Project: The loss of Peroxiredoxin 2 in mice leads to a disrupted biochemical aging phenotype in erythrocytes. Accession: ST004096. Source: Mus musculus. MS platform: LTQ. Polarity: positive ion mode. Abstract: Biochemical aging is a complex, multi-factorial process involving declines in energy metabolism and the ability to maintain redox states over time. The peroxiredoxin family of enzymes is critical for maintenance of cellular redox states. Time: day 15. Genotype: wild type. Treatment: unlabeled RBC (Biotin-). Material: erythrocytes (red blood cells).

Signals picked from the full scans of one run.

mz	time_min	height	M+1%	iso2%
527.9	4.34	1.7e4	-	-
146.2	4.34	1.4e4	-	-
449.2	4.34	1.1e4	-	-
522.1	4.34	8.0e3	-	-
537.8	4.35	1.2e4	-	-
517.2	4.35	8.3e3	-	-
117.2	4.35	1.4e4	-	-
362.0	4.35	1.2e4	-	-
542.3	4.35	1.1e4	-	-
539.4	4.35	8.4e3	-	-
533.3	4.35	6.8e3	-	-
430.4	4.35	6.4e3	-	-
544.0	4.36	1.1e4	-	-
537.0	4.36	6.5e3	-	-
160.3	4.37	2.3e4	-	-
448.2	4.37	2.3e4	-	-
530.2	4.37	8.8e3	-	-
446.2	4.37	7.8e3	-	-
552.0	4.38	9.4e3	-	-
810.3	4.38	8.9e3	-	-
552.4	4.38	1.1e4	-	-
320.2	4.38	9.1e3	-	-
664.2	4.39	1.3e4	-	-
561.1	4.39	6.7e3	-	-
305.1	4.40	1.3e4	-	-
567.2	4.40	1.3e4	36	-
322.2	4.40	1.1e4	-	-
583.9	4.40	6.8e3	-	-
555.8	4.40	6.3e3	-	-
410.8	4.41	2.2e4	-	-
618.1	4.41	2.4e4	40	-
581.3	4.41	9.2e3	-	-
425.2	4.41	8.7e3	-	-
382.1	4.42	4.6e4	-	-
387.2	4.42	2.6e4	-	-
581.8	4.42	1.5e4	-	-
343.2	4.42	1.4e4	-	-
586.3	4.42	1.3e4	33	-
317.0	4.42	9.0e3	-	-
348.0	4.42	8.9e3	-	-
338.1	4.43	3.1e4	-	-
281.1	4.43	2.4e4	-	-
412.3	4.43	1.9e4	-	-
250.1	4.43	1.3e4	-	-
596.2	4.43	7.2e3	-	-
222.1	4.43	2.2e4	-	-
482.8	4.43	8.0e3	-	-
231.0	4.44	4.3e4	-	-
601.2	4.44	1.4e4	-	-
483.2	4.44	1.2e4	-	-
154.2	4.44	1.1e4	-	-
351.2	4.44	8.5e3	-	-
455.0	4.44	8.5e3	-	-
484.4	4.44	7.0e3	-	-
482.1	4.44	6.7e3	-	-
611.1	4.45	1.7e4	-	-
466.2	4.45	9.9e3	-	-
464.1	4.45	7.7e3	-	-
484.1	4.45	7.4e3	-	-
431.3	4.46	2.6e4	36	-
465.2	4.46	1.2e4	-	-
615.8	4.46	9.2e3	-	-
620.3	4.46	7.1e3	-	-
426.1	4.46	5.4e4	29	-
504.1	4.46	2.3e4	29	-
315.2	4.46	2.2e4	-	-
408.8	4.46	1.6e4	-	-
626.6	4.46	7.7e3	-	-
630.5	4.47	1.1e4	-	-
503.3	4.47	6.4e3	-	-
456.2	4.48	1.9e4	33	-
425.4	4.48	1.3e4	-	-
534.3	4.48	8.8e3	50	-
142.2	4.48	8.7e3	-	-
320.0	4.48	7.7e3	-	-
358.2	4.48	7.5e3	-	-
220.0	4.49	3.6e4	-	-
523.1	4.49	7.5e3	-	-
470.2	4.50	3.2e4	-	-
475.3	4.50	1.8e4	27	-
655.3	4.50	1.1e4	22	-
640.8	4.50	9.1e3	-	-
453.1	4.50	8.6e3	-	-
521.2	4.50	7.0e3	-	-
230.1	4.50	3.5e4	-	-
409.3	4.50	2.2e4	-	-
405.1	4.50	1.6e4	-	-
403.2	4.50	1.0e4	-	-
406.2	4.50	1.0e4	-	-
495.9	4.50	7.9e3	-	-
365.2	4.50	6.8e3	-	-
404.1	4.51	1.8e4	-	-
811.0	4.51	1.5e4	-	-
402.4	4.51	1.3e4	-	-
669.8	4.51	9.7e3	-	-
664.3	4.51	8.4e3	43	28
126.2	4.51	8.4e3	-	-
504.0	4.52	1.6e4	-	-
352.1	4.53	8.6e3	-	-
517.9	4.53	8.3e3	-	-
415.2	4.53	8.0e3	-	-
519.1	4.53	7.7e3	-	-
428.1	4.53	7.2e3	-	-
520.3	4.53	7.1e3	-	-
444.3	4.53	6.8e3	-	-
695.2	4.53	6.7e3	-	-
399.2	4.53	4.6e4	23	-
377.2	4.53	1.3e4	-	-
275.2	4.53	1.1e4	-	-
381.5	4.53	8.4e3	-	-
350.2	4.53	6.4e3	-	-
214.2	4.54	3.1e4	-	-
236.0	4.54	3.1e4	-	-
490.4	4.54	6.6e3	-	-
115.2	4.55	1.6e4	-	-
341.2	4.55	9.8e3	-	-
384.3	4.55	1.6e4	-	-
342.3	4.55	1.3e4	-	-
832.2	4.55	1.0e4	67	-
810.3	4.55	9.4e3	-	-
539.9	4.55	8.9e3	-	-
320.2	4.55	8.9e3	-	-
411.0	4.56	2.9e4	-	-
177.0	4.57	3.8e4	-	-
408.3	4.57	1.3e4	-	-
551.1	4.57	1.3e4	-	-
345.2	4.57	1.1e4	-	-
835.3	4.57	6.6e3	-	-
210.1	4.58	6.0e4	-	-
208.3	4.58	4.6e4	-	-
232.1	4.58	4.0e4	-	-
433.5	4.58	1.7e4	-	-
310.2	4.58	1.0e4	-	-
619.3	4.58	9.2e3	-	-
834.4	4.58	6.9e3	-	-
233.2	4.58	3.2e4	-	-
267.2	4.58	2.3e4	-	-
558.1	4.58	9.8e3	-	-
458.1	4.58	9.5e3	-	-
423.4	4.58	6.5e3	-	-
371.2	4.59	1.8e4	-	-
467.2	4.59	1.4e4	46	27
573.1	4.59	1.4e4	54	-
465.2	4.59	1.4e4	-	-
386.4	4.59	1.2e4	-	-
568.2	4.59	8.8e3	-	-
556.0	4.59	7.8e3	-	-
373.2	4.60	4.7e4	-	-
372.2	4.60	3.8e4	-	-
374.2	4.60	2.4e4	-	-
327.2	4.60	1.9e4	-	-
393.2	4.60	1.9e4	-	-
326.3	4.60	1.6e4	-	-
375.1	4.60	1.3e4	-	-
466.2	4.60	1.3e4	-	-
578.1	4.60	1.2e4	40	-
379.2	4.60	1.2e4	-	-
457.1	4.60	1.1e4	-	-
461.1	4.60	9.8e3	-	-
633.4	4.60	8.6e3	-	-
435.4	4.60	8.6e3	-	-
376.1	4.60	7.9e3	-	-
564.2	4.60	7.1e3	-	-
536.2	4.60	5.3e4	34	17
387.4	4.60	2.6e4	-	-
286.1	4.60	1.8e4	-	-
576.1	4.60	1.4e4	-	-
312.1	4.60	1.3e4	-	-
144.2	4.60	1.2e4	-	-
466.6	4.60	1.1e4	-	-
464.3	4.60	9.2e3	-	-
598.3	4.60	8.4e3	62	-
364.2	4.60	7.7e3	-	-
569.4	4.60	6.6e3	-	-
584.1	4.61	2.5e4	16	-
787.3	4.61	1.3e4	-	-
570.3	4.61	9.1e3	-	-
631.9	4.61	6.8e3	-	-
590.4	4.61	6.6e3	-	-
541.2	4.61	6.4e3	-	-
338.2	4.62	3.5e4	-	-
334.0	4.62	3.5e4	-	-
340.3	4.62	1.7e4	-	-
595.0	4.62	1.6e4	57	-
339.2	4.62	1.4e4	-	-
405.2	4.62	1.1e4	-	-
362.2	4.62	1.0e4	-	-
586.5	4.62	9.3e3	-	-
337.2	4.62	4.3e4	-	-
270.2	4.62	3.6e4	-	-
313.1	4.62	2.6e4	-	-
606.0	4.62	2.5e4	36	-
424.1	4.62	8.8e3	-	-
602.5	4.62	6.8e3	-	-
597.3	4.62	6.6e3	-	-
269.2	4.63	4.7e4	-	-
335.2	4.63	2.3e4	-	-
403.3	4.63	1.5e4	-	-
608.4	4.63	1.2e4	-	-
400.3	4.63	9.4e3	-	-
